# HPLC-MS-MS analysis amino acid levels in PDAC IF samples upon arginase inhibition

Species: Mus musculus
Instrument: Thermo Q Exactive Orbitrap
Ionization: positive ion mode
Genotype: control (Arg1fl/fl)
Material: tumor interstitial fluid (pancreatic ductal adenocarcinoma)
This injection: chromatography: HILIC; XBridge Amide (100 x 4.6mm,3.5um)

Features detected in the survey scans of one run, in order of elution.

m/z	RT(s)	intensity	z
335.0729	556	2.1e5	-
390.8516	556	1.9e5	-
463.0816	556	1.7e5	-
353.0254	556	1.4e5	-
416.8763	556	1.1e5	-
390.9811	556	1.1e5	-
410.9849	556	1.0e5	-
230.9428	556	9.8e4	-
270.9142	556	6.8e4	-
184.8856	556	5.1e4	-
69.0448	556	5.0e4	-
162.8992	558	6.3e5	-
292.8750	558	6.1e5	-
320.9155	558	4.5e5	-
294.8728	558	3.4e5	-
438.8575	558	2.8e5	-
346.9300	558	2.6e5	-
342.8786	558	2.5e5	-
278.8713	558	2.3e5	-
277.1029	558	2.2e5	-
136.9502	558	1.9e5	-
315.0585	558	1.4e5	-
182.8879	558	1.3e5	-
194.8986	558	1.2e5	-
428.9346	558	1.2e5	-
232.9584	558	1.1e5	-
121.0161	558	6.5e4	-
96.9217	559	6.8e5	-
204.9273	559	6.0e5	-
422.8834	559	5.3e5	-
222.9393	559	4.1e5	-
384.9069	559	3.8e5	-
122.9453	559	3.5e5	-
180.8941	559	3.5e5	-
278.8987	559	3.4e5	-
248.9536	559	3.2e5	-
302.9260	559	2.9e5	-
374.8779	559	2.6e5	-
466.9106	559	2.5e5	-
98.9186	559	2.0e5	-
